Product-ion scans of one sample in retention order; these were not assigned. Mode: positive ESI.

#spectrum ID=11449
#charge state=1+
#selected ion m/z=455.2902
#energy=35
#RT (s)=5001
439.221 (999)  438.122 (602)  315.388 (567)  314.317 (472)  313.267 (139)  340.253 (21)

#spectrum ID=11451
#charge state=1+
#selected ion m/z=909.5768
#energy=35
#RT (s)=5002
455.337 (999)  891.433 (223)  707.343 (102)  836.140 (75)  789.373 (65)  737.851 (58)  881.704 (58)

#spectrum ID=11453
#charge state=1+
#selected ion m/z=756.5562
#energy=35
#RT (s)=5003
737.608 (999)  614.559 (484)  738.555 (390)  679.168 (343)  710.237 (315)  696.409 (310)  720.273 (302)  500.359 (290)  695.540 (262)  591.565 (234)
253.167 (193)  688.721 (179)  403.260 (166)  608.441 (165)  615.355 (165)  631.990 (165)  279.011 (165)  694.699 (151)  293.211 (150)  448.379 (150)
739.574 (139)  323.333 (138)  683.073 (127)  721.553 (122)  550.274 (109)  600.799 (108)

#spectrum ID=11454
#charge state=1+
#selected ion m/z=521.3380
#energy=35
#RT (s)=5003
503.411 (999)  185.050 (344)  184.178 (21)

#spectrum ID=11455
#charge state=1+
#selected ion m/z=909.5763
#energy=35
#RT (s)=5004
455.207 (999)  835.631 (199)  840.166 (93)  615.525 (89)  848.745 (83)  891.381 (83)  393.315 (73)  890.725 (67)  822.228 (67)  865.103 (62)
614.864 (51)

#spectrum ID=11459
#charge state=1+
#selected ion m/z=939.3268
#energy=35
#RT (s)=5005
921.777 (999)  629.593 (518)  572.431 (488)  840.615 (400)  739.296 (399)  561.127 (396)  337.412 (283)

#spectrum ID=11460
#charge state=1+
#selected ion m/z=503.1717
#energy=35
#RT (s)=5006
485.339 (999)  365.174 (242)  443.440 (223)  299.785 (214)  335.380 (152)  367.307 (148)  384.264 (122)  447.286 (88)  465.288 (84)  244.992 (74)
297.260 (65)  461.538 (65)  487.370 (55)  319.196 (55)  287.125 (55)  435.077 (51)  360.355 (51)  420.219 (51)  169.090 (46)  467.322 (46)
235.099 (46)  227.973 (46)  439.235 (41)  432.686 (36)

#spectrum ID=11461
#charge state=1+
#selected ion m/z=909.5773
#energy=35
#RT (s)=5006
455.175 (999)  313.341 (201)  878.079 (160)  891.373 (138)  653.773 (95)  517.504 (90)  437.348 (90)  454.007 (80)  779.111 (63)  633.448 (58)
416.817 (52)  881.113 (52)

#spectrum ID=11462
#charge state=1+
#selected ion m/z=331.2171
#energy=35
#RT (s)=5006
231.067 (999)  233.126 (306)  313.324 (296)  285.231 (293)  271.245 (261)  193.014 (244)  187.093 (238)  174.981 (200)  173.068 (192)  232.040 (189)
201.143 (127)  219.074 (123)  207.071 (108)  181.144 (96)  132.992 (94)  215.139 (87)  247.206 (83)  229.186 (75)  221.175 (68)  191.142 (67)
162.949 (45)  243.246 (41)  177.020 (41)  118.900 (40)  261.246 (39)  147.022 (38)  165.025 (38)  145.015 (36)  205.088 (33)  312.264 (32)
286.295 (31)  235.163 (31)  287.223 (30)  257.138 (29)  289.194 (27)  270.033 (25)

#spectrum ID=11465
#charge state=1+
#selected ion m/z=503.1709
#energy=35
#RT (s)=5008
485.331 (999)  484.511 (282)  487.200 (246)  241.175 (159)  365.106 (155)  443.338 (133)  202.093 (120)  485.991 (109)  475.337 (96)  337.071 (79)
471.119 (77)  444.542 (73)  366.053 (68)  245.085 (68)  232.182 (64)  248.990 (59)  367.211 (59)  483.029 (55)  264.259 (55)  391.473 (55)
353.293 (45)  417.294 (45)  231.055 (45)  415.359 (41)  457.467 (40)

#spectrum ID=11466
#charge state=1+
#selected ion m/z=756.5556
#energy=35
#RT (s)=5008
478.449 (999)  739.576 (798)  500.683 (529)  625.372 (416)  483.115 (387)  496.477 (386)  738.544 (381)  694.747 (376)  659.653 (322)  669.020 (309)
715.178 (309)  353.305 (309)  481.484 (280)  718.998 (263)  730.935 (246)  605.030 (231)  283.122 (215)  573.173 (215)  518.569 (215)  681.586 (200)
574.371 (199)  521.433 (183)  609.453 (152)  653.468 (152)  520.338 (137)  303.353 (137)  497.494 (121)

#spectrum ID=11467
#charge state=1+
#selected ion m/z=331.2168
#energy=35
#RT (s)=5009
231.112 (999)  285.189 (323)  313.312 (303)  233.163 (299)  271.222 (284)  187.012 (271)  193.139 (262)  175.005 (214)  173.100 (212)  232.168 (204)
201.020 (155)  207.194 (106)  247.202 (96)  215.167 (87)  181.081 (87)  219.178 (84)  133.067 (83)  191.098 (76)  229.180 (76)  147.060 (62)
221.231 (59)  163.022 (50)  164.954 (48)  257.257 (45)  145.094 (43)  243.206 (41)  289.334 (40)  277.280 (39)  177.163 (38)  205.131 (37)
118.981 (34)  159.071 (31)  189.153 (29)  148.939 (29)  161.112 (25)  286.313 (25)

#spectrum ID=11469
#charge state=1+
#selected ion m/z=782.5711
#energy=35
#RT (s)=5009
750.466 (999)  719.432 (962)  622.368 (932)  764.404 (889)  713.050 (761)  621.678 (692)  702.731 (592)  725.879 (546)  720.504 (530)  537.482 (516)
539.431 (481)  540.580 (481)  633.241 (446)  631.678 (411)  516.369 (410)  471.415 (376)  500.338 (376)  684.322 (376)  703.506 (376)  538.458 (375)
558.039 (340)

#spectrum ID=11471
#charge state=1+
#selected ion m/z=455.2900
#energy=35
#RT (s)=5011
437.192 (999)  313.318 (735)  393.179 (54)

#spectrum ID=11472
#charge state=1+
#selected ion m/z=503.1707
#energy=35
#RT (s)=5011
485.301 (999)  443.437 (275)  445.528 (249)  467.404 (181)  437.863 (142)  227.155 (129)  494.808 (128)  401.242 (116)  428.650 (115)  462.438 (101)
447.481 (101)  486.962 (101)  417.467 (100)  364.761 (88)  283.312 (87)  459.537 (87)  464.941 (81)  488.047 (80)  247.146 (74)  493.753 (67)
365.451 (67)  265.038 (53)  395.288 (53)  412.404 (53)

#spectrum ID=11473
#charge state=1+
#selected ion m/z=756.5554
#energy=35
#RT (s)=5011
500.527 (999)  739.357 (592)  698.256 (404)  721.491 (306)  673.305 (298)  695.381 (271)  738.462 (260)  493.991 (238)  654.695 (201)  724.986 (192)
552.248 (189)  573.748 (189)  496.335 (177)  726.032 (176)  608.651 (165)  705.865 (165)  539.705 (165)  557.604 (153)  449.183 (143)  712.960 (132)
583.441 (129)  733.620 (129)  455.539 (129)  518.562 (121)  625.883 (117)

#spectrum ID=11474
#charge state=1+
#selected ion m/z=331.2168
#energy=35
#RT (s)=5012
231.025 (999)  285.202 (298)  271.261 (266)  233.175 (264)  193.008 (264)  313.350 (233)  187.020 (219)  175.088 (203)  232.055 (194)  172.998 (186)
201.145 (132)  219.076 (126)  247.099 (107)  207.131 (107)  181.081 (100)  132.962 (91)  229.187 (76)  221.038 (75)  191.087 (71)  215.075 (70)
147.089 (58)  261.210 (54)  177.100 (43)  243.220 (40)  205.093 (40)  165.116 (35)  289.286 (32)  145.020 (32)  159.064 (32)  162.960 (31)
275.168 (30)  119.050 (28)  277.295 (28)  257.215 (27)  161.060 (27)  189.171 (27)

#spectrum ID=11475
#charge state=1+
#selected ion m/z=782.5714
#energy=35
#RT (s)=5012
764.638 (999)  763.770 (927)  719.397 (588)  721.178 (567)  714.942 (478)  760.050 (476)  672.525 (434)  608.307 (412)  428.512 (411)  594.519 (390)
661.961 (389)  518.615 (322)  710.338 (302)  504.656 (280)  564.504 (280)  401.362 (280)  579.614 (280)  556.423 (236)  597.602 (214)  529.483 (214)
739.976 (214)  656.323 (195)  722.238 (192)

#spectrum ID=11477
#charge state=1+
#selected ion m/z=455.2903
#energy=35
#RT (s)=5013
437.290 (999)  313.325 (681)  393.311 (51)

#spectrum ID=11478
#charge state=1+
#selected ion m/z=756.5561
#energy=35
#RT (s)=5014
478.396 (999)  738.969 (814)  500.404 (734)  725.586 (529)  684.120 (445)  711.227 (427)  586.221 (426)  469.262 (405)  309.861 (405)  427.309 (403)
496.272 (384)  729.157 (362)  592.729 (340)  740.022 (297)  539.402 (257)  697.173 (254)  735.211 (253)  683.377 (251)  479.532 (232)  650.536 (232)
473.343 (210)  665.101 (210)  626.018 (189)  721.776 (188)  496.882 (167)  501.280 (167)

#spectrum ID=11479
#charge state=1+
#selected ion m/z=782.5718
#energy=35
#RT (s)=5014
764.740 (999)  701.504 (428)  702.753 (406)  763.855 (349)  504.405 (330)  568.363 (311)  502.586 (256)  659.843 (218)  525.696 (218)  727.456 (218)
737.655 (202)  641.955 (199)  734.003 (162)  736.439 (162)  518.656 (143)

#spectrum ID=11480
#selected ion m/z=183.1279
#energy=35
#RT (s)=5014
140.996 (999)  140.041 (320)  165.037 (134)  146.996 (71)  127.022 (68)  113.083 (59)  167.001 (34)  141.950 (33)

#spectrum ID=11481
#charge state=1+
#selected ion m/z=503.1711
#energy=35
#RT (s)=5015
486.446 (999)  485.733 (870)  335.740 (810)  474.326 (606)  467.941 (544)  495.659 (544)  242.199 (478)  416.335 (452)  239.148 (452)  367.390 (421)
476.680 (391)  462.853 (330)  366.064 (329)  433.078 (297)  400.704 (267)  500.500 (206)

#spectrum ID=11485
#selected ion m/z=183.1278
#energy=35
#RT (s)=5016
140.996 (999)  140.010 (310)  165.027 (133)  146.981 (74)  127.049 (67)  112.974 (55)  167.083 (28)  141.916 (28)

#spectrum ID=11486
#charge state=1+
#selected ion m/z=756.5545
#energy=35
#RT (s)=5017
590.256 (999)  712.447 (912)  585.198 (801)  593.366 (668)  616.334 (587)  571.408 (586)  739.370 (586)  629.315 (560)  670.351 (544)  321.215 (513)
417.220 (462)  620.242 (459)  740.419 (459)  519.403 (416)  500.003 (373)  504.420 (373)

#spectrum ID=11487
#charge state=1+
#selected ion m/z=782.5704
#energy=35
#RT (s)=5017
765.318 (999)  766.287 (714)  661.692 (575)  502.344 (294)  545.199 (293)  303.136 (275)  759.712 (275)  635.207 (274)  717.935 (257)  724.969 (256)
738.439 (238)  470.029 (237)  579.418 (220)  391.454 (219)  723.725 (205)  747.604 (202)  403.269 (201)  751.586 (201)  690.244 (182)

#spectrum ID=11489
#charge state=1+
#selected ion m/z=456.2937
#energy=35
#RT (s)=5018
438.206 (999)  314.341 (673)  437.207 (595)  313.285 (555)  410.353 (27)  439.304 (23)

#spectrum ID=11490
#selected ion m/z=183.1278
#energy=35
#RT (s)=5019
140.975 (999)  140.023 (326)  164.984 (123)  146.903 (71)  127.017 (62)  113.053 (56)  141.940 (33)  166.990 (32)

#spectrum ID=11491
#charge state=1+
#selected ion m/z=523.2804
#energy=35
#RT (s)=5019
337.383 (999)  504.506 (149)  505.342 (132)  185.087 (56)

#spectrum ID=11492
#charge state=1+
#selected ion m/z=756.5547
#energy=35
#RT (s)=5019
740.607 (999)  635.273 (631)  699.588 (373)  690.765 (349)  725.682 (325)  579.564 (301)  637.950 (278)  477.224 (253)  501.373 (230)  663.610 (207)
678.032 (207)

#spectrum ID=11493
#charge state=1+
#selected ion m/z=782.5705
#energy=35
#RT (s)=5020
651.677 (999)  773.813 (982)  655.330 (896)  755.626 (806)  523.609 (692)  509.410 (643)  468.653 (587)  585.667 (586)  634.893 (451)  764.881 (417)
712.988 (394)  497.087 (333)  751.874 (331)  761.379 (312)  372.407 (304)  633.351 (249)  377.334 (225)

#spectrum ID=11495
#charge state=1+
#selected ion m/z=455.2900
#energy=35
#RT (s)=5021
438.220 (999)  314.374 (779)  437.314 (544)  313.299 (379)  284.248 (41)  394.267 (33)  410.417 (28)  423.398 (24)

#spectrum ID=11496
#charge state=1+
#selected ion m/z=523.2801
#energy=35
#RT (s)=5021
337.285 (999)  504.787 (159)  505.444 (68)  185.073 (41)

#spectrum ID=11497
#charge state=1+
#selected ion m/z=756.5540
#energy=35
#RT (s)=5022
714.539 (999)  722.480 (945)  569.520 (784)  651.137 (616)  733.076 (614)  584.529 (530)  476.212 (527)  726.527 (390)  576.526 (363)  515.613 (361)
497.531 (333)  740.735 (309)  635.695 (305)  462.373 (304)  505.119 (304)  752.857 (248)

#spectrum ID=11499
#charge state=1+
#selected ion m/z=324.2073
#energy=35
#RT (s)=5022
268.134 (999)  212.140 (26)

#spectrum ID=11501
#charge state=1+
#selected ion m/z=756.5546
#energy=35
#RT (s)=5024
496.497 (999)  500.368 (878)  738.904 (874)  714.319 (869)  563.544 (848)  737.296 (696)  741.922 (645)  510.395 (605)  574.803 (573)  654.123 (511)
640.403 (484)  695.508 (453)  363.432 (423)  503.599 (423)  578.077 (423)  457.500 (422)  407.322 (392)  643.335 (392)  594.453 (392)  478.360 (390)
586.343 (361)  538.387 (360)  458.519 (331)  551.325 (331)  622.651 (300)  677.426 (300)  666.534 (300)  682.518 (270)  425.205 (269)  664.359 (269)
591.047 (269)

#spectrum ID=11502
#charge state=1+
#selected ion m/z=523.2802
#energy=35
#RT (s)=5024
337.297 (999)  505.383 (104)  504.486 (57)  185.040 (21)

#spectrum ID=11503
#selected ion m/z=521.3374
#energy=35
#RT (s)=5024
503.489 (999)  185.062 (347)

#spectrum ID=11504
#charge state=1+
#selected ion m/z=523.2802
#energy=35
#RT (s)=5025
338.413 (999)  506.172 (167)

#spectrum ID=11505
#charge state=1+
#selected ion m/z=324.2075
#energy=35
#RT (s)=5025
268.213 (999)  212.125 (28)

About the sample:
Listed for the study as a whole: Petroselinum crispum, blank sample
Acquired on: LTQ-FT (Thermo Fisher Scientific)
Sample: tissue: root; organism: Petroselinum crispum; treatment: cultivation shelf grown, 15N labeled; cultivar: Paramount
Data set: LC-MS analysis of parsley
